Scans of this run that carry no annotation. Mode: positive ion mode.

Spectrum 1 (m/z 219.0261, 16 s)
large (> 25 %): 82.9432 / 90.9764 / 219.0285. medium (5–25 %): 140.0654 / 158.9616 / 216.9146 / 217.1048.

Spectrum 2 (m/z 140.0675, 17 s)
large (> 25 %): 79.0197 / 80.9461 / 140.0676. medium (5–25 %): 80.0241 / 82.9453.

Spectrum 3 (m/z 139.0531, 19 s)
large (> 25 %): 79.0197. medium (5–25 %): 80.9488 / 139.0506. small (≤ 5 %): 81.0204.

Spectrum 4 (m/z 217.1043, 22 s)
large (> 25 %): 193.0023 / 217.1040. medium (5–25 %): 128.0726 / 128.9861 / 149.0175 / 165.0074 / 174.9984 / 175.9944 / 183.0160 / 191.0299 / 192.9758 / 211.0146. small (≤ 5 %): 115.0362 / 119.0012 / 120.9794 / 139.0366 / 155.0594 / 187.9891.

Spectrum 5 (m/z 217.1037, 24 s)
large (> 25 %): 217.1044. medium (5–25 %): 128.0768 / 143.9973 / 146.9920 / 174.9534 / 174.9896 / 177.0185 / 183.0210 / 193.0043 / 211.0068. small (≤ 5 %): 102.9709 / 118.9399 / 127.0308 / 128.9839 / 138.0546 / 140.9914 / 146.0192 / 191.0130.

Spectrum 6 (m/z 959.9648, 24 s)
large (> 25 %): 959.9642. medium (5–25 %): 226.0413 / 253.1157 / 362.7719 / 372.9629 / 416.9863 / 434.7692 / 564.8452 / 594.6720 / 681.9369 / 682.5773 / 774.7908 / 829.7160 / 831.6818 / 863.2343 / 872.4124 / 921.9873 / 957.9798.

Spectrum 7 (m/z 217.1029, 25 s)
large (> 25 %): 193.0035 / 217.1041. medium (5–25 %): 84.9602 / 90.9772 / 100.9899 / 128.0701 / 146.9941 / 149.0003 / 177.0314 / 183.0165 / 193.9613 / 194.0082 / 206.0412 / 211.0110. small (≤ 5 %): 188.0776.

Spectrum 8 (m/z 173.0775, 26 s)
large (> 25 %): 173.0784. medium (5–25 %): 84.9595 / 102.9695 / 113.0150 / 125.9853 / 126.9920 / 131.9300 / 143.9962 / 146.0302 / 149.9406 / 153.9790 / 162.0079 / 169.9477. small (≤ 5 %): 128.0093 / 135.9385 / 150.9336 / 156.1465.

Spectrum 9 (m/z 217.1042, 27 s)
large (> 25 %): 217.1033. medium (5–25 %): 102.0033 / 128.0582 / 143.9973 / 146.9937 / 165.0034 / 174.9939 / 189.9384 / 192.9997 / 199.0023 / 211.0045.

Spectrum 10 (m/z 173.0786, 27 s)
large (> 25 %): 84.9588 / 173.0751. medium (5–25 %): 102.9568 / 125.9819 / 126.9606 / 129.0192 / 130.0632 / 131.9300 / 149.9401 / 153.9543 / 154.9437 / 155.9738 / 166.9860 / 167.9575. small (≤ 5 %): 132.1039.

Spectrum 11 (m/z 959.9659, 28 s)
large (> 25 %): 959.9635. medium (5–25 %): 204.0531 / 249.9253 / 438.8011 / 453.9581 / 543.9646 / 805.6480 / 807.7114 / 826.8670 / 827.9710 / 830.6019 / 830.8145 / 922.0254 / 953.4103 / 957.9734. small (≤ 5 %): 371.9513 / 616.7735 / 945.0343.

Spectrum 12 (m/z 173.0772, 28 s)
large (> 25 %): 84.9590 / 149.9416 / 162.0069 / 173.0794. medium (5–25 %): 83.0200 / 110.9718 / 125.9926 / 131.9297 / 164.9951.

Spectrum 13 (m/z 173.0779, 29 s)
large (> 25 %): 84.9574 / 173.0784. medium (5–25 %): 81.1091 / 102.9668 / 119.0411 / 125.9866 / 129.1058 / 131.9307 / 143.9893 / 146.9954 / 148.9716 / 149.9406 / 150.0161 / 150.9666 / 151.0175 / 155.1103 / 166.9870.

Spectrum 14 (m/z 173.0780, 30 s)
large (> 25 %): 173.0753. medium (5–25 %): 79.0205 / 84.9587 / 88.0111 / 125.9814 / 143.9962 / 149.0043 / 149.9411 / 155.1066 / 167.9488. small (≤ 5 %): 131.9268 / 150.0169 / 166.9488.

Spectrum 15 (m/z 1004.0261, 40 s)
large (> 25 %): 943.9930 / 945.0048. medium (5–25 %): 82.9418 / 125.0321 / 221.0995 / 432.7701 / 472.8540 / 602.8299 / 733.4049 / 766.2075 / 788.6418 / 808.7343 / 845.7424 / 873.9991 / 944.6218. small (≤ 5 %): 789.9873 / 921.4187.

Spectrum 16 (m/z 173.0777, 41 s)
large (> 25 %): 84.9582 / 173.0787. medium (5–25 %): 102.9697 / 143.9721 / 143.9977 / 145.0111 / 150.9614 / 154.9419 / 155.9736 / 162.0020. small (≤ 5 %): 125.9864 / 126.9822 / 138.0311 / 167.9019.

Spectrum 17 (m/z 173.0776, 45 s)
large (> 25 %): 173.0772. medium (5–25 %): 84.9603 / 104.0203 / 125.9859 / 130.0596 / 141.0461 / 143.9951 / 149.9387 / 155.9759 / 162.0092. small (≤ 5 %): 90.9025 / 120.9805 / 126.0139 / 140.1430 / 144.9337 / 146.9935 / 150.9884.

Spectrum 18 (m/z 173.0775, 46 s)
large (> 25 %): 173.0784. medium (5–25 %): 84.9604 / 124.0390 / 125.9864 / 133.9818 / 142.9507 / 142.9837 / 143.9948 / 150.0147 / 151.9759 / 153.9225 / 162.0017. small (≤ 5 %): 99.0035 / 102.9652 / 122.0206 / 131.9292 / 131.9467 / 134.9427.

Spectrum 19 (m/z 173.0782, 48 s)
large (> 25 %): 84.9566 / 162.0065 / 173.0773. medium (5–25 %): 88.0136 / 110.0060 / 125.9847 / 129.9581 / 131.9275 / 137.9660 / 143.9905 / 145.9669 / 146.0307 / 148.9750 / 155.1062. small (≤ 5 %): 125.9679 / 130.9928 / 169.9566.

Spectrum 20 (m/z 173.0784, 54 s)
large (> 25 %): 84.9603 / 162.0086 / 173.0791. medium (5–25 %): 96.9928 / 111.9414 / 122.0198 / 125.9649 / 125.9870 / 131.9262 / 132.0005 / 135.9425 / 143.8235 / 143.9959 / 149.9452 / 155.9716 / 167.9708 / 170.9971.

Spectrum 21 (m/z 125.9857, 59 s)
large (> 25 %): 84.9584. medium (5–25 %): 83.9747 / 100.9844 / 102.9699 / 110.9963 / 125.9876.

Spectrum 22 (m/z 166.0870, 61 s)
large (> 25 %): 84.9591 / 120.0796 / 143.9962 / 166.0842. medium (5–25 %): 95.0475 / 98.8560 / 107.0471 / 118.9427 / 121.0842 / 125.9922 / 136.9562 / 140.0345 / 142.0399 / 142.9543 / 147.0137 / 162.0060.

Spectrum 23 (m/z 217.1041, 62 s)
large (> 25 %): 217.1050. medium (5–25 %): 102.9676 / 128.0682 / 130.9666 / 131.0032 / 143.9957 / 150.9786 / 154.9792 / 157.0106 / 165.0063 / 170.1126 / 174.9422 / 192.9801 / 192.9999 / 194.9418 / 195.0133 / 198.9833.

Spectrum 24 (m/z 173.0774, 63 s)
large (> 25 %): 125.9850 / 173.0792. medium (5–25 %): 84.9604 / 134.1208 / 144.9595 / 145.9987 / 149.9383 / 150.0136 / 155.9760 / 162.0075 / 167.9736. small (≤ 5 %): 85.9616 / 143.9981.

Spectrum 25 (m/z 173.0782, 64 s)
large (> 25 %): 102.9695 / 173.0769. medium (5–25 %): 84.9594 / 103.9183 / 125.9839 / 132.0087 / 143.9952 / 144.9611 / 150.0110 / 155.0167 / 155.9726 / 162.0085 / 166.9566.

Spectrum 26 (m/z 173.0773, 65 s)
large (> 25 %): 84.9593 / 143.9960 / 173.0771. medium (5–25 %): 85.9573 / 102.9695 / 116.9666 / 125.9818 / 131.9777 / 132.0028 / 132.0949 / 149.9733 / 150.9559 / 162.0002.

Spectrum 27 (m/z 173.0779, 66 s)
large (> 25 %): 143.9992 / 173.0773. medium (5–25 %): 84.9595 / 102.9644 / 121.0075 / 125.9839 / 148.9894 / 155.9574 / 162.0053 / 166.9913. small (≤ 5 %): 120.9777 / 129.9785 / 131.1541 / 139.0176 / 144.9900 / 146.0103.

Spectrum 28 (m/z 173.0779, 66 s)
large (> 25 %): 143.9968 / 173.0781. medium (5–25 %): 84.9583 / 102.9696 / 125.9840 / 142.9806 / 161.9827 / 162.0089. small (≤ 5 %): 113.9421 / 115.0370 / 128.0464.

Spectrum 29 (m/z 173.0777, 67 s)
large (> 25 %): 84.9591 / 173.0768. medium (5–25 %): 102.9650 / 110.0084 / 112.9905 / 121.0093 / 125.9625 / 131.9303 / 132.0012 / 132.9652 / 143.9950 / 148.9749 / 149.9490 / 150.0158 / 155.1083 / 155.8243 / 155.9698 / 161.9987.

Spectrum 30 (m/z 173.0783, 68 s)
large (> 25 %): 84.9594 / 173.0771. medium (5–25 %): 115.9551 / 125.9867 / 126.9639 / 133.9835 / 144.0018 / 150.0124 / 162.0076 / 166.9851. small (≤ 5 %): 131.9276 / 138.9507 / 149.9637 / 167.0228.

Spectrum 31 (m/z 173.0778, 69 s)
large (> 25 %): 84.9575 / 125.9870 / 173.0784. medium (5–25 %): 84.9316 / 130.9545 / 132.9541 / 133.9671 / 143.9969 / 144.9799 / 145.9913 / 148.9737 / 151.9279 / 154.0964 / 154.9648 / 155.1099 / 155.9664 / 156.9960 / 161.0014.

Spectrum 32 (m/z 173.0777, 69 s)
large (> 25 %): 84.9589 / 125.9872 / 162.0039 / 173.0780. medium (5–25 %): 102.9727 / 115.9659 / 124.9973 / 126.9725 / 130.9700 / 134.9768 / 143.9414 / 143.9944 / 149.9468 / 153.8201 / 155.0679 / 167.9700.

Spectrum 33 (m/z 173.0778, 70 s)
large (> 25 %): 173.0771. medium (5–25 %): 84.9591 / 113.9663 / 125.9798 / 143.9986 / 145.9511 / 154.9641 / 162.0054. small (≤ 5 %): 85.0984 / 120.9813 / 140.0326 / 141.0619 / 155.9690.

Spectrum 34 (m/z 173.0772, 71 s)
large (> 25 %): 173.0771. medium (5–25 %): 84.9587 / 86.9552 / 98.9758 / 102.9685 / 107.9627 / 115.0352 / 125.9863 / 129.9936 / 133.9779 / 134.0232 / 143.9942 / 146.0030 / 150.0098 / 155.0578 / 162.0050. small (≤ 5 %): 113.0207 / 130.0616.

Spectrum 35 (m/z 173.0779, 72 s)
large (> 25 %): 84.9594 / 173.0788. medium (5–25 %): 88.0173 / 92.9647 / 102.9687 / 121.0050 / 125.9831 / 143.9969 / 148.9744 / 150.9684 / 152.9535 / 166.9733 / 167.0133 / 167.9516. small (≤ 5 %): 131.9266 / 141.9651.

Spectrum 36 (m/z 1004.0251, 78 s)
large (> 25 %): 943.9987. medium (5–25 %): 407.6844 / 424.4284 / 488.2743 / 502.6852 / 535.6913 / 640.1625 / 695.7095 / 733.7443 / 776.2469 / 779.9939 / 789.9978 / 790.7582 / 853.3511 / 855.0421 / 869.1780 / 874.7845 / 944.9789.

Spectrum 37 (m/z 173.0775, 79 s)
large (> 25 %): 84.9600 / 173.0780. medium (5–25 %): 113.0590 / 125.9842 / 130.9746 / 134.1484 / 143.9974 / 149.9399 / 149.9851 / 150.9678 / 153.9324 / 156.0677 / 162.0010.

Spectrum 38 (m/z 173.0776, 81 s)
large (> 25 %): 173.0779. medium (5–25 %): 84.9598 / 90.9024 / 102.9730 / 111.9867 / 125.9861 / 142.9856 / 143.9935 / 150.9603 / 162.0031. small (≤ 5 %): 153.9575.

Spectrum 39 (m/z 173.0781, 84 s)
large (> 25 %): 84.9606 / 143.9967 / 173.0768. medium (5–25 %): 97.9670 / 125.9802 / 129.9915 / 131.0320 / 133.9775 / 149.9377 / 150.0148 / 162.0038 / 167.0187. small (≤ 5 %): 120.9775.

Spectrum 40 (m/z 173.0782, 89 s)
large (> 25 %): 84.9578 / 143.9956 / 150.0143 / 173.0767. medium (5–25 %): 101.0019 / 102.9714 / 109.0881 / 120.9785 / 125.9865 / 132.0005 / 132.9576 / 134.1417 / 138.0946 / 143.9758 / 147.0016 / 149.9413 / 161.9868.

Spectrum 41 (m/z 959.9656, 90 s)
large (> 25 %): 959.9686. medium (5–25 %): 320.9161 / 364.9404 / 530.7444 / 535.7553 / 580.9972 / 623.8557 / 678.0066 / 693.9577 / 740.5137 / 781.9243 / 784.6503 / 802.6865 / 804.3925 / 806.7541 / 922.0220 / 958.0043. small (≤ 5 %): 806.2202.

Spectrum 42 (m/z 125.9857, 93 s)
large (> 25 %): 84.9594. medium (5–25 %): 83.9289 / 97.0019 / 102.9686 / 120.9483 / 120.9717. small (≤ 5 %): 116.9710 / 125.9866.

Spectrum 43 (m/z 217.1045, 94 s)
large (> 25 %): 217.1083. medium (5–25 %): 84.9558 / 130.9954 / 133.9266 / 174.9462 / 190.0127 / 193.0057 / 194.9575 / 195.0240 / 196.0844 / 207.0107 / 211.0106. small (≤ 5 %): 143.9955.

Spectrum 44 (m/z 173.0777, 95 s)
large (> 25 %): 173.0784. medium (5–25 %): 84.9581 / 125.9863 / 130.9969 / 133.9759 / 139.0053 / 143.9984 / 144.9800 / 149.0009 / 155.9744 / 167.0167. small (≤ 5 %): 126.9701 / 162.0116 / 168.0203.

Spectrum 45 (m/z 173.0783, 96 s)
large (> 25 %): 173.0770. medium (5–25 %): 132.0044 / 143.9972 / 145.0162 / 150.0119 / 162.0059 / 168.0244. small (≤ 5 %): 84.9650 / 100.9946 / 120.8978 / 144.9620 / 145.9328 / 146.0182 / 148.9997 / 155.9875 / 162.9708 / 167.0074 / 167.9498.

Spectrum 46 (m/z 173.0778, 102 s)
large (> 25 %): 173.0763. medium (5–25 %): 84.9597 / 90.0543 / 99.0061 / 140.9685 / 143.9979 / 150.0112 / 155.9732 / 157.0867. small (≤ 5 %): 125.9867 / 149.9430 / 154.9663 / 156.0639.

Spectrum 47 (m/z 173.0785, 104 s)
large (> 25 %): 173.0797. medium (5–25 %): 84.9619 / 122.0181 / 130.9685 / 131.0034 / 131.9296 / 132.0078 / 139.0177 / 139.9819 / 149.9368 / 150.0146 / 150.9435 / 155.1028.

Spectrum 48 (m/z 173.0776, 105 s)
large (> 25 %): 173.0773. medium (5–25 %): 83.9273 / 125.9823 / 130.9933 / 132.0031 / 150.0131 / 161.9932 / 166.0137 / 168.9580. small (≤ 5 %): 102.9650 / 154.0020.

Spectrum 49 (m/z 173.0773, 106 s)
large (> 25 %): 173.0764. medium (5–25 %): 120.9805 / 125.9848 / 130.0094 / 131.0511 / 132.0004 / 140.0256 / 143.9942 / 150.0096 / 152.0803 / 167.9734. small (≤ 5 %): 149.9403.

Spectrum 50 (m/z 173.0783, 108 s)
large (> 25 %): 173.0794. medium (5–25 %): 87.0418 / 106.0262 / 131.0067 / 133.9787 / 139.0233 / 149.9412 / 150.0136 / 161.9937 / 169.9541. small (≤ 5 %): 99.0059 / 121.0088 / 131.9246 / 132.0039 / 150.8924 / 151.1047 / 155.9698 / 167.0144.

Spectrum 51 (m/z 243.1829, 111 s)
large (> 25 %): 243.1817. medium (5–25 %): 102.0878 / 103.0940 / 123.1143 / 131.9709 / 165.1076 / 175.0573 / 180.9792 / 193.1351 / 195.0322. small (≤ 5 %): 79.0222 / 98.0246 / 104.0931 / 172.0656 / 184.1651 / 195.9668 / 202.1133 / 209.0137.

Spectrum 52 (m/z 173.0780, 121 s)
large (> 25 %): 173.0773. medium (5–25 %): 114.9817 / 121.0055 / 126.0314 / 131.9259 / 132.0060 / 144.0358 / 145.9900 / 149.9896 / 150.0172. small (≤ 5 %): 90.9023 / 148.9763 / 149.9389.

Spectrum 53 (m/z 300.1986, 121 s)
large (> 25 %): 193.1360 / 300.1998. medium (5–25 %): 101.9833 / 102.0908 / 123.1150 / 143.0954 / 159.0668 / 184.1311 / 202.1047 / 216.1183 / 217.1247 / 218.1249 / 228.1272 / 245.1452. small (≤ 5 %): 135.0426 / 145.0477 / 176.0894 / 278.1689.

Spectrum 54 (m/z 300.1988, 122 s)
large (> 25 %): 193.1370 / 300.1979. medium (5–25 %): 102.0893 / 176.0936 / 202.1067 / 216.1233. small (≤ 5 %): 95.0856 / 123.1148 / 145.0480 / 150.9866 / 157.9930 / 159.0676 / 166.9682 / 206.1365 / 217.1281 / 233.0855 / 242.9548 / 274.1687.

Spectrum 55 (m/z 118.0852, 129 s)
large (> 25 %): 118.0841. medium (5–25 %): 102.0495.

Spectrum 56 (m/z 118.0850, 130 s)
large (> 25 %): 118.0857. medium (5–25 %): 104.0235.

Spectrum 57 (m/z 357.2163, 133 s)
large (> 25 %): 202.1067 / 216.1225 / 250.1530 / 357.2174. medium (5–25 %): 117.0599 / 123.1157 / 124.1196 / 143.0948 / 159.0642 / 184.1320 / 217.1249 / 225.1630 / 251.1592 / 355.2543. small (≤ 5 %): 115.0392 / 161.0694 / 298.8268 / 335.0161.

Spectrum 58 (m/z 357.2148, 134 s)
large (> 25 %): 143.0952 / 250.1533 / 357.2130. medium (5–25 %): 123.1143 / 145.0499 / 159.0647 / 202.1071 / 216.1206 / 245.1489 / 263.1680 / 291.6964 / 354.8824 / 355.2406. small (≤ 5 %): 172.1185 / 204.1077 / 213.0233 / 288.9378 / 328.9381.

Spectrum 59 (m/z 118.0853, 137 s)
large (> 25 %): 118.0858. medium (5–25 %): 118.0658.

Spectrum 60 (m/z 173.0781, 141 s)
large (> 25 %): 173.0771. medium (5–25 %): 131.9315 / 149.0535 / 149.9388 / 150.0109 / 153.9489 / 170.0634. small (≤ 5 %): 84.9598 / 121.0061 / 132.0051 / 132.1037 / 133.9161 / 138.9440 / 143.9935 / 149.0128 / 154.9651 / 155.1034 / 168.0225.

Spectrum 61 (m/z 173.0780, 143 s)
large (> 25 %): 150.0132 / 173.0782. medium (5–25 %): 109.0942 / 122.0080 / 132.0017 / 134.9767 / 143.9983 / 147.9960 / 149.9384 / 153.9692 / 167.9530. small (≤ 5 %): 143.9138 / 149.0204 / 154.9781.

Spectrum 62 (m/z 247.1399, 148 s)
large (> 25 %): 247.1406. medium (5–25 %): 114.1032 / 161.0183 / 187.0960 / 188.0876 / 194.0213 / 202.1362 / 215.9593 / 216.0203 / 225.9833 / 229.1268 / 234.9993 / 237.0614. small (≤ 5 %): 125.0748 / 128.0688 / 184.1071.

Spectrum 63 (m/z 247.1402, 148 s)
large (> 25 %): 247.1404. medium (5–25 %): 97.0612 / 142.0811 / 158.0895 / 184.8695 / 188.9654 / 205.1149 / 210.1174 / 213.0859 / 216.7481 / 229.0244 / 229.1293 / 230.1176 / 243.0120. small (≤ 5 %): 135.0049.

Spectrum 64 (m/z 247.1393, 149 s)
large (> 25 %): 247.1403. medium (5–25 %): 134.9818 / 155.1039 / 177.0207 / 179.9772 / 186.9966 / 199.0255 / 204.8419 / 205.1130 / 205.9927 / 206.1256 / 207.2084 / 215.0202 / 232.0438 / 235.9588 / 240.9363 / 241.0781 / 243.0730.

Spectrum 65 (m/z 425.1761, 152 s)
large (> 25 %): 132.0093 / 153.9939 / 192.0316 / 194.0258 / 304.1544 / 425.1734. medium (5–25 %): 128.0345 / 151.0085 / 151.9857 / 159.0088 / 238.9805 / 258.1511 / 259.1641 / 272.1848 / 313.1276 / 361.0805 / 374.1892 / 407.9186.

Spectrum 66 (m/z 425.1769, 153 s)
large (> 25 %): 132.0094 / 425.1803. medium (5–25 %): 153.9954 / 192.0322 / 195.0454 / 219.0443 / 260.9813 / 291.1911 / 295.1955 / 304.1524 / 314.9717 / 332.0363 / 335.2219 / 339.2260 / 382.0723 / 386.1556 / 395.9527 / 423.1615.

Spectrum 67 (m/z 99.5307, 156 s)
large (> 25 %): 87.0038 / 96.0077. medium (5–25 %): 86.0046.

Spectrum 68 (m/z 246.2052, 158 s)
large (> 25 %): 134.0799 / 246.2061. medium (5–25 %): 135.0829 / 149.0072 / 158.0550 / 180.9955 / 205.1273. small (≤ 5 %): 84.9589 / 116.0682 / 178.9420 / 180.9713 / 181.0376 / 203.1031 / 208.9018 / 209.2558.

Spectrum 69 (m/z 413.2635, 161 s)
large (> 25 %): 142.0859 / 254.2107 / 413.2662. medium (5–25 %): 241.1206 / 255.2162. small (≤ 5 %): 260.0720 / 281.9718.

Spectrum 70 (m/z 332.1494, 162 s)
large (> 25 %): 332.1498. medium (5–25 %): 160.0031 / 184.0673 / 220.0808 / 221.0280 / 227.2011. small (≤ 5 %): 115.0426 / 137.0078 / 149.0614 / 176.8934 / 199.0723 / 220.0288 / 247.0477 / 269.0226 / 286.0200 / 294.0534 / 307.2030 / 310.9761.

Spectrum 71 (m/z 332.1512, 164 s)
large (> 25 %): 160.0047 / 332.1512. medium (5–25 %): 137.0949 / 142.0460 / 220.0233. small (≤ 5 %): 96.0565 / 149.0627 / 149.1003 / 160.0667 / 174.0692 / 221.0285 / 224.9684 / 236.9669 / 239.1148 / 277.0908 / 282.8086 / 293.9933 / 326.8821.

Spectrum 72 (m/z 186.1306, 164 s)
large (> 25 %): 127.0890 / 163.1149 / 181.1220 / 186.1298. medium (5–25 %): 75.0266 / 84.9600 / 97.9676 / 145.1095 / 162.0071 / 167.0187 / 171.0832 / 180.0174 / 181.9521.

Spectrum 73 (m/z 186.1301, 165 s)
large (> 25 %): 163.1142 / 181.1271 / 186.1311. medium (5–25 %): 107.0528 / 112.9777 / 121.0688 / 125.0272 / 126.1012 / 143.9964 / 145.0140 / 145.1033 / 161.0952 / 164.1165 / 182.1332. small (≤ 5 %): 75.0230 / 89.0443 / 141.9980 / 170.0918.

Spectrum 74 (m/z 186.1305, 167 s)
large (> 25 %): 145.1061 / 163.1138 / 181.1229 / 186.1304. medium (5–25 %): 89.0369 / 100.0735 / 121.0639 / 125.0317 / 127.0994 / 135.0023 / 142.0886 / 143.9998 / 144.9930 / 158.0101 / 165.0042 / 166.9902 / 181.9535 / 182.1228.

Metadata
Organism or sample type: Mus musculus
Mass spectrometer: Bruker impact HD (Q-TOF)
Study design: Maternal and fetal metabolites of pregnant mice at embryonic day 16.5 were profiled by LC-MS.
Time: embryonic day 16.5
Title: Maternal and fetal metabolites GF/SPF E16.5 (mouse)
